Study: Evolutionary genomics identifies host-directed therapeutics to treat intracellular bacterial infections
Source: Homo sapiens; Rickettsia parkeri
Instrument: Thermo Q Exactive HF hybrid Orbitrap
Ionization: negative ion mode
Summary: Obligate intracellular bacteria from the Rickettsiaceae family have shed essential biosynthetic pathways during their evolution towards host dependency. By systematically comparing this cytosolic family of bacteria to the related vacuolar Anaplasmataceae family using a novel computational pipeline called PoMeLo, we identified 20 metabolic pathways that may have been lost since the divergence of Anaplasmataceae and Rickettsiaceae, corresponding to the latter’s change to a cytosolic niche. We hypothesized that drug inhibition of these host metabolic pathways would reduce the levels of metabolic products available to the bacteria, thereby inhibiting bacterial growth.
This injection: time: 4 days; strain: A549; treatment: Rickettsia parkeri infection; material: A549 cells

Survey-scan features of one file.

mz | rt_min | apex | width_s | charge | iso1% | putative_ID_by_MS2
653.5372 | 7.28 | 7.4e6 | 6 | 1 | 45 |
639.5214 | 7.28 | 3.9e6 | 6 | 1 | 46 |
656.5120 | 7.28 | 2.1e6 | 6 | 1 | 50 |
636.5217 | 7.28 | 1.9e6 | 6 | 1 | 35 |
703.5528 | 7.29 | 1.1e7 | 5 | 1 | 50 |
689.5372 | 7.29 | 7.7e6 | 5 | 1 | 47 |
706.5276 | 7.29 | 3.4e6 | 5 | 1 | 43 |
746.5718 | 7.30 | 2.4e6 | 5 | 1 | 49 |
679.5087 | 7.30 | 2.2e6 | 4 | 1 | 46 |
887.6580 | 7.30 | 6.1e6 | 5 | 1 | 55 |
686.5376 | 7.30 | 4.2e6 | 5 | 1 | 46 |
870.6659 | 7.30 | 3.2e6 | 5 | - | - |
723.5906 | 7.30 | 2.6e6 | 5 | 1 | 48 |
926.6878 | 7.30 | 2.2e6 | 9 | 1 | 58 | PC 42:3, C50H94NO8P [M+CH3COO]-
697.5746 | 7.30 | 2.0e6 | 5 | 1 | 44 |
884.6845 | 7.31 | 9.3e6 | 6 | 1 | 56 |
824.6618 | 7.31 | 2.7e6 | 5 | 1 | 58 |
682.5291 | 7.33 | 2.0e6 | 6 | 1 | 54 |
665.5371 | 7.33 | 6.5e6 | 5 | 1 | 43 |
662.5375 | 7.33 | 4.1e6 | 5 | 1 | 40 |
679.5527 | 7.34 | 1.1e7 | 5 | 1 | 46 |
871.6621 | 7.34 | 8.1e6 | 5 | 1 | 47 |
873.7089 | 7.35 | 7.7e6 | 5 | 1 | 59 |
844.6453 | 7.35 | 3.7e6 | 5 | - | - |
868.6899 | 7.36 | 1.6e7 | 5 | 1 | 54 |
772.5872 | 7.36 | 8.3e6 | 6 | 1 | 47 | PE 38:1, C43H84NO8P [M-H]-
854.6742 | 7.36 | 6.7e6 | 5 | 1 | 60 |
847.6926 | 7.36 | 3.6e6 | 4 | 1 | 51 |
678.6052 | 7.36 | 2.8e6 | 5 | 1 | 43 | C42H80NO5-
833.6775 | 7.36 | 2.4e6 | 4 | 1 | 45 | SM 40:0;O2, C45H93N2O6P [M+HCOO]-
780.5925 | 7.36 | 1.4e7 | 5 | 1 | 51 | C45H83NO7P-
769.3525 | 7.36 | 1.1e7 | 4 | 1 | 37 |
766.3781 | 7.36 | 4.3e6 | 4 | 1 | 37 |
828.6586 | 7.37 | 2.1e6 | 6 | 1 | 57 |
652.5894 | 7.37 | 1.8e6 | 5 | 1 | 52 |
845.6473 | 7.38 | 5.3e6 | 5 | 1 | 55 |
842.6740 | 7.38 | 5.2e6 | 6 | 1 | 52 |
655.5644 | 7.38 | 3.8e6 | 5 | 1 | 46 |
848.6184 | 7.41 | 4.2e6 | 7 | 1 | 52 | PE 44:5, C49H88NO8P [M-H]-
871.6966 | 7.42 | 5.0e6 | 6 | - | - | SM 43:2;O2, C48H95N2O6P [M+HCOO]-
799.6066 | 7.42 | 4.5e6 | 11 | 1 | 28 |
822.6034 | 7.42 | 3.3e6 | 6 | 1 | 51 | PE 42:4, C47H86NO8P [M-H]-
885.7093 | 7.42 | 3.2e6 | 5 | 1 | 59 |
798.6032 | 7.45 | 8.9e6 | 11 | - | - | PE 40:2, C45H86NO8P [M-H]-
824.6190 | 7.45 | 2.1e6 | 15 | - | - |
707.5956 | 7.45 | 1.3e7 | 6 | 1 | 49 |
704.6210 | 7.45 | 7.8e6 | 5 | 1 | 49 | C44H82NO5-
690.6051 | 7.46 | 4.6e6 | 5 | 1 | 52 |
680.5790 | 7.46 | 2.8e6 | 5 | - | - |
687.6061 | 7.46 | 2.0e6 | 5 | 1 | 46 |
527.4472 | 7.47 | 1.1e7 | 5 | 1 | 41 | C35H59O3-
859.6936 | 7.47 | 1.0e7 | 6 | 1 | 56 |
845.6792 | 7.47 | 7.0e6 | 5 | 1 | 54 |
681.5810 | 7.47 | 4.0e6 | 12 | 1 | 46 |
884.6827 | 7.49 | 2.4e6 | 6 | 1 | 50 |
720.3727 | 7.51 | 2.1e7 | 5 | 1 | 36 |
858.6673 | 7.54 | 3.6e6 | 6 | 1 | 46 |
875.6557 | 7.54 | 2.1e6 | 5 | 1 | 56 |
812.6624 | 7.55 | 2.5e6 | 5 | 1 | 56 |
872.6850 | 7.56 | 9.4e6 | 5 | 1 | 53 |
889.7036 | 7.56 | 7.9e6 | 6 | 1 | 59 |
780.5946 | 7.56 | 1.9e6 | 5 | 1 | 53 |
875.6903 | 7.58 | 4.7e6 | 5 | 1 | 50 |
860.6762 | 7.60 | 5.8e6 | 7 | - | - | C46H92NO7P [M+CH3COO]-
704.6211 | 7.60 | 4.6e6 | 6 | 1 | 51 | C44H82NO5-
1194.8104 | 7.60 | 2.9e6 | 5 | 1 | 65 |
690.6052 | 7.61 | 3.2e6 | 5 | 1 | 45 |
654.5811 | 7.61 | 2.3e6 | 5 | - | - |
707.5959 | 7.62 | 1.0e7 | 6 | 1 | 49 |
846.6607 | 7.62 | 4.1e6 | 6 | 1 | 54 |
861.6793 | 7.62 | 3.2e6 | 6 | 1 | 28 |
680.5791 | 7.62 | 2.0e6 | 5 | - | - |
705.5689 | 7.63 | 2.7e6 | 6 | 1 | 49 |
681.5803 | 7.63 | 2.3e6 | 6 | 1 | 51 |
691.5540 | 7.63 | 1.8e6 | 5 | 1 | 49 |
727.6196 | 7.67 | 2.0e6 | 6 | - | - |
695.5958 | 7.69 | 4.6e6 | 5 | - | - |
725.6064 | 7.70 | 7.0e6 | 4 | 1 | 50 |
756.5925 | 7.71 | 1.3e7 | 6 | 1 | 47 |
699.5904 | 7.71 | 7.3e6 | 4 | 1 | 48 |
698.5872 | 7.71 | 2.3e6 | 5 | - | - |
672.5716 | 7.71 | 2.3e6 | 4 | 1 | 47 |
692.6211 | 7.71 | 2.1e6 | 5 | 1 | 45 |
782.6082 | 7.72 | 4.7e6 | 8 | 1 | 50 | C45H86NO7P [M-H]-
885.7089 | 7.73 | 5.5e6 | 6 | - | - | SM 44:2;O2, C49H97N2O6P [M+HCOO]-
899.7243 | 7.73 | 8.0e6 | 6 | 1 | 61 |
696.6164 | 7.73 | 3.5e6 | 5 | 1 | 45 |
636.5941 | 7.74 | 2.4e6 | 5 | 1 | 47 |
682.6002 | 7.75 | 2.3e6 | 5 | 1 | 45 |
856.6920 | 7.76 | 4.3e6 | 9 | - | - |
705.5686 | 7.78 | 2.1e7 | 5 | 1 | 45 |
691.5529 | 7.78 | 1.5e7 | 5 | 1 | 46 |
873.7082 | 7.79 | 6.6e7 | 6 | 1 | 56 |
859.6929 | 7.79 | 4.3e7 | 6 | 1 | 56 | SM 42:1;O2, C47H95N2O6P [M+HCOO]-
688.5533 | 7.79 | 6.7e6 | 5 | 1 | 50 |
799.6619 | 7.79 | 3.2e6 | 6 | 1 | 44 |
857.6953 | 7.79 | 2.3e6 | 9 | - | - |
955.7137 | 7.79 | 2.0e6 | 9 | 1 | 59 |
941.6967 | 7.81 | 2.0e6 | 8 | - | - |
722.6317 | 7.82 | 7.1e6 | 5 | 1 | 48 | C42H81NO4 [M+CH3COO]-
